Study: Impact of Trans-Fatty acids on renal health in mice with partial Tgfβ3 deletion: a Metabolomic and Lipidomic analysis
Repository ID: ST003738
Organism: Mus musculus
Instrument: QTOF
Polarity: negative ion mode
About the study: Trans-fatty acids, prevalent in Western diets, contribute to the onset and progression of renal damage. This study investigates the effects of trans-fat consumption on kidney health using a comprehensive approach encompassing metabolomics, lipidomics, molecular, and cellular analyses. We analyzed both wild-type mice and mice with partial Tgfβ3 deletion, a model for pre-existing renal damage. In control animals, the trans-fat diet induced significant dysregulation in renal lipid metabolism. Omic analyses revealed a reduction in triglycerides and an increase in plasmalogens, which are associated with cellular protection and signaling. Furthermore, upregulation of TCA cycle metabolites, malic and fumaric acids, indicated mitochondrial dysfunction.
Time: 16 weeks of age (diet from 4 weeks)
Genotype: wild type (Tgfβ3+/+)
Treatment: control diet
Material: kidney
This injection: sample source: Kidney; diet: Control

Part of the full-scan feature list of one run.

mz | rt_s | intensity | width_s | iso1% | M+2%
444.019 | 922 | 1.0e3 | 31 | - | -
797.534 | 923 | 9.8e2 | 24 | - | -
816.516 | 924 | 2.1e3 | 17 | 55 | -
955.548 | 924 | 1.7e3 | 9 | - | -
256.935 | 924 | 1.3e3 | 35 | - | -
1018.495 | 924 | 1.0e3 | 33 | - | -
894.471 | 925 | 1.6e3 | 32 | - | -
865.590 | 925 | 1.3e3 | 23 | 65 | -
674.513 | 926 | 2.1e3 | 14 | 48 | -
1031.707 | 926 | 1.2e3 | 10 | - | -
857.519 | 926 | 1.0e3 | 13 | - | -
970.099 | 926 | 9.6e2 | 70 | - | -
98.938 | 927 | 9.6e2 | 23 | - | -
725.531 | 928 | 2.7e3 | 20 | - | -
735.540 | 928 | 1.2e3 | 50 | - | -
920.487 | 928 | 1.0e3 | 20 | 87 | -
864.590 | 929 | 2.5e3 | 36 | - | -
935.461 | 929 | 2.4e3 | 14 | - | -
1030.702 | 929 | 1.6e3 | 13 | - | -
1023.441 | 929 | 1.5e3 | 28 | - | -
978.449 | 929 | 1.2e3 | 38 | - | -
910.456 | 930 | 3.2e3 | 31 | - | -
936.467 | 930 | 2.7e3 | 12 | 57 | 41
926.510 | 930 | 2.2e3 | 19 | 45 | -
902.599 | 930 | 1.6e3 | 19 | 52 | -
1004.455 | 930 | 1.0e3 | 14 | - | -
941.477 | 931 | 1.1e3 | 25 | - | -
751.543 | 931 | 1.1e3 | 25 | - | -
761.521 | 932 | 2.3e3 | 51 | - | -
1014.058 | 932 | 2.0e3 | 10 | 107 | -
1024.444 | 932 | 1.4e3 | 26 | - | -
968.491 | 932 | 1.1e3 | 31 | - | -
1037.066 | 932 | 1.0e3 | 9 | 100 | -
762.548 | 932 | 9.4e2 | 22 | - | -
878.514 | 933 | 1.7e3 | 16 | 60 | -
269.131 | 933 | 1.3e3 | 433 | - | -
202.930 | 933 | 1.0e3 | 33 | - | -
887.464 | 934 | 1.7e3 | 17 | - | -
888.467 | 935 | 2.2e3 | 18 | - | -
442.973 | 935 | 1.0e3 | 93 | - | -
900.504 | 936 | 2.4e3 | 31 | 59 | -
866.466 | 936 | 1.9e3 | 20 | - | -
727.458 | 936 | 1.3e3 | 13 | - | -
1093.439 | 936 | 1.2e3 | 18 | 74 | -
1038.486 | 936 | 1.0e3 | 24 | - | -
492.970 | 936 | 1.0e3 | 28 | - | -
221.975 | 936 | 1.0e3 | 11 | - | -
1048.442 | 937 | 2.8e3 | 22 | 62 | -
971.506 | 937 | 1.9e3 | 22 | - | -
473.283 | 937 | 1.8e3 | 47 | - | -
299.027 | 937 | 1.6e3 | 76 | - | -
902.439 | 937 | 1.5e3 | 15 | - | -
928.514 | 937 | 1.5e3 | 20 | - | -
983.463 | 937 | 1.2e3 | 9 | - | -
948.506 | 937 | 1.2e3 | 19 | - | -
915.534 | 937 | 1.2e3 | 16 | - | -
964.484 | 938 | 1.8e3 | 22 | 81 | -
953.472 | 938 | 1.8e3 | 19 | 78 | -
943.487 | 938 | 1.6e3 | 21 | 71 | -
929.507 | 938 | 1.6e3 | 18 | - | -
1116.429 | 938 | 1.5e3 | 21 | - | -
909.457 | 938 | 1.4e3 | 24 | - | -
1026.455 | 938 | 1.4e3 | 20 | - | -
1029.398 | 938 | 1.3e3 | 22 | 50 | -
1097.385 | 938 | 1.3e3 | 16 | 57 | -
911.563 | 939 | 1.9e3 | 23 | 68 | -
746.383 | 939 | 1.8e3 | 15 | 42 | 53
303.233 | 939 | 1.4e3 | 19 | - | -
895.945 | 939 | 1.1e3 | 163 | - | -
373.045 | 939 | 1.1e3 | 28 | - | -
889.471 | 939 | 1.0e3 | 15 | - | -
851.512 | 939 | 9.6e2 | 12 | - | -
914.530 | 940 | 2.2e3 | 19 | - | -
864.512 | 940 | 1.7e3 | 21 | 60 | -
1047.436 | 940 | 1.5e3 | 25 | - | -
880.520 | 940 | 1.4e3 | 17 | - | -
824.499 | 940 | 1.4e3 | 18 | - | -
917.469 | 940 | 1.2e3 | 21 | - | -
736.354 | 940 | 1.1e3 | 16 | - | -
756.411 | 940 | 1.1e3 | 16 | - | -
283.264 | 940 | 1.1e3 | 31 | - | -
173.909 | 940 | 1.0e3 | 45 | - | -
984.457 | 940 | 9.3e2 | 15 | - | -
830.947 | 941 | 2.3e3 | 431 | - | -
353.202 | 941 | 2.1e3 | 1076 | - | -
1025.452 | 941 | 2.0e3 | 21 | - | -
988.693 | 941 | 1.5e3 | 12 | - | -
313.078 | 941 | 1.4e3 | 265 | - | -
867.466 | 941 | 1.2e3 | 18 | - | -
1032.471 | 941 | 1.2e3 | 21 | 67 | -
970.500 | 942 | 3.1e3 | 20 | - | -
777.473 | 942 | 3.1e3 | 15 | 54 | -
786.369 | 942 | 2.5e3 | 16 | 42 | 62
770.560 | 942 | 2.5e3 | 54 | - | -
925.507 | 942 | 1.1e3 | 25 | - | -
431.978 | 942 | 1.0e3 | 146 | - | -
982.459 | 943 | 2.2e3 | 18 | - | -
751.474 | 943 | 1.3e3 | 16 | - | -
792.447 | 943 | 1.2e3 | 13 | - | -
736.531 | 944 | 2.3e3 | 22 | 53 | -
